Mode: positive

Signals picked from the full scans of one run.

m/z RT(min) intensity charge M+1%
858.701 1.98 7.4e5 - -
859.758 1.98 6.1e5 - -
874.421 1.98 5.7e5 - -
885.238 1.98 4.0e5 - -
860.717 1.98 3.1e5 - -
883.518 1.98 2.6e5 - -
853.584 1.98 2.6e5 - -
881.754 1.99 5.9e6 - -
854.257 1.99 3.1e6 - -
880.744 1.99 3.0e6 - -
898.784 1.99 2.8e6 1 37
895.712 1.99 1.9e6 1 50
889.666 1.99 1.0e6 - -
866.814 1.99 8.9e5 - -
872.289 1.99 8.2e5 - -
885.727 1.99 6.9e5 - -
895.365 1.99 3.5e5 - -
890.723 1.99 2.7e5 - -
862.556 1.99 1.6e5 - -
852.795 2.00 2.4e6 - -
868.686 2.00 1.4e6 - -
850.270 2.00 1.3e6 1 46
898.732 2.00 9.1e5 - -
892.740 2.00 2.6e5 - -
866.540 2.01 3.6e6 - -
893.697 2.01 3.0e6 - -
854.304 2.01 4.6e5 - -
895.850 2.01 3.7e5 - -
857.256 2.01 3.4e5 - -
908.861 2.05 7.6e5 - -
927.831 2.05 5.0e5 - -
936.737 2.05 1.4e5 - -
905.679 2.05 1.3e5 - -
916.835 2.06 2.7e5 - -
915.827 2.06 1.9e5 - -
906.204 2.06 1.8e5 - -
944.561 2.06 1.7e5 - -
941.789 2.06 1.7e5 - -
920.480 2.06 1.6e5 - -
919.367 2.06 1.5e5 - -
912.359 2.07 3.1e5 - -
935.643 2.07 2.1e5 - -
940.473 2.07 1.9e5 1 61
938.897 2.07 1.7e5 - -
933.710 2.08 2.2e5 - -
931.639 2.10 1.4e5 - -
916.250 2.10 1.3e5 - -
932.270 2.12 4.3e5 1 37
902.341 2.12 2.8e5 - -
913.758 2.12 2.5e5 1 70
943.707 2.12 2.0e5 - -
910.864 2.12 1.6e5 - -
928.527 2.12 1.2e5 - -
923.883 2.13 4.0e5 - -
924.803 2.13 3.2e5 - -
929.781 2.13 2.6e5 - -
916.694 2.13 2.1e5 - -
932.367 2.13 1.5e5 - -
927.188 2.13 1.4e5 - -
911.740 2.14 2.7e5 - -
927.506 2.14 2.2e5 - -
922.782 2.14 1.6e5 - -
925.336 2.17 2.1e5 - -
932.145 2.17 1.7e5 - -
924.327 2.18 2.1e5 - -
900.747 2.18 2.0e5 - -
903.124 2.18 1.2e5 - -
1018.705 2.41 1.7e5 2 108
1027.707 2.44 1.6e5 - -
1031.588 2.48 2.0e5 - -
1025.540 2.51 3.0e5 1 46
1040.418 2.51 1.4e5 - -
1075.452 2.61 1.5e5 1 31
1081.626 2.61 1.4e5 - -
1099.615 2.66 4.8e5 - -
1075.522 2.66 1.2e5 - -
1071.581 2.67 2.6e5 - -
1121.997 2.72 1.1e6 - -
1137.569 2.73 2.9e5 - -
1103.610 2.75 3.1e5 - -
1101.623 2.76 2.0e5 - -
1138.574 2.79 1.7e5 - -
1143.794 2.79 1.4e5 - -
1121.597 2.83 2.0e6 - -
1111.651 2.85 1.9e6 1 58
1135.639 2.85 1.4e5 - -
